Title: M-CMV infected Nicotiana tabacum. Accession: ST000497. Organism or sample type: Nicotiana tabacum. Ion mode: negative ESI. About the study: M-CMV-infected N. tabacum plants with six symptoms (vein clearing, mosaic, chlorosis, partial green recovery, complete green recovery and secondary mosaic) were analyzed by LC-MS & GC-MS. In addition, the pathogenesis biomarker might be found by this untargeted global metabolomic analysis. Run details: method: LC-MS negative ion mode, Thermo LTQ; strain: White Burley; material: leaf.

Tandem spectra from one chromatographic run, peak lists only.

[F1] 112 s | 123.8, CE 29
idx	m/z	abundance %
1	61.7	100
2	79.7	68
3	123.8	16

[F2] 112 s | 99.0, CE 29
idx	m/z	abundance %
1	98.7	100
2	54.8	5

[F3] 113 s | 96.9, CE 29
idx	m/z	abundance %
1	96.7	100
2	52.8	2

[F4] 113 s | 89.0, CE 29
idx	m/z	abundance %
1	88.8	100
2	75.9	1
3	59.0	1

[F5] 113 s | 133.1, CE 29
idx	m/z	abundance %
1	132.9	100
2	114.9	1

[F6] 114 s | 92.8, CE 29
idx	m/z	abundance %
1	92.8	100
2	90.7	1
3	62.0	1

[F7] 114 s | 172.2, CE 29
idx	m/z	abundance %
1	154.0	100
2	172.0	76
3	153.0	45

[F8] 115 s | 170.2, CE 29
idx	m/z	abundance %
1	152.9	100
2	151.9	48
3	170.1	29
4	154.0	5
5	71.9	4

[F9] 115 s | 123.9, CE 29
idx	m/z	abundance %
1	61.6	100
2	79.6	67
3	123.9	16
4	79.0	15

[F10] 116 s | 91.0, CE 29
idx	m/z	abundance %
1	90.8	100
2	89.1	2

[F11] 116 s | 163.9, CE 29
idx	m/z	abundance %
1	163.9	100
2	146.9	56

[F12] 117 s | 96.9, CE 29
idx	m/z	abundance %
1	96.8	100
2	52.8	2

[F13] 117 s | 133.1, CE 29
idx	m/z	abundance %
1	132.8	100
2	114.9	1

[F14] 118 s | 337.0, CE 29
idx	m/z	abundance %
1	190.9	100
2	162.9	7

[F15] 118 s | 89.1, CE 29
idx	m/z	abundance %
1	88.8	100
2	88.1	12

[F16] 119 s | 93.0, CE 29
idx	m/z	abundance %
1	92.8	100
2	73.9	1

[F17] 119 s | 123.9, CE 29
idx	m/z	abundance %
1	61.6	100
2	79.6	72
3	123.9	17
4	104.9	6

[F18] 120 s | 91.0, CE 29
idx	m/z	abundance %
1	90.8	100
2	88.9	1

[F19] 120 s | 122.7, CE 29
idx	m/z	abundance %
1	122.8	100
2	77.8	7
3	59.8	5
4	103.7	5
5	58.8	3
6	104.9	3
7	109.0	2
8	95.0	1
9	78.9	1

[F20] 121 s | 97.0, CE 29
idx	m/z	abundance %
1	96.8	100
2	52.8	3

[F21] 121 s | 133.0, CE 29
idx	m/z	abundance %
1	132.8	100
2	114.9	1

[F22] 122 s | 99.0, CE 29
idx	m/z	abundance %
1	98.9	100
2	54.7	4

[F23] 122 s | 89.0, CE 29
idx	m/z	abundance %
1	88.8	100
2	88.1	15

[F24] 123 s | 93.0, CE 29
idx	m/z	abundance %
1	92.7	100
2	74.0	1

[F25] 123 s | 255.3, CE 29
idx	m/z	abundance %
1	255.3	100
2	211.1	33
3	237.1	32
4	122.8	19
5	224.9	19
6	234.2	15
7	225.9	9
8	192.2	8
9	240.8	8
10	194.1	5
11	238.3	5
12	229.0	5
13	246.0	5
14	173.2	5

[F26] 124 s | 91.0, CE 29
idx	m/z	abundance %
1	90.7	100
2	89.7	17

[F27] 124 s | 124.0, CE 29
idx	m/z	abundance %
1	61.8	100
2	79.5	85
3	123.7	13
4	104.8	8

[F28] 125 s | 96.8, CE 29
idx	m/z	abundance %
1	96.7	100
2	52.7	2

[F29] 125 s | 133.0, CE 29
idx	m/z	abundance %
1	132.9	100

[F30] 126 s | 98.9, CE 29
idx	m/z	abundance %
1	98.7	100
2	54.7	5
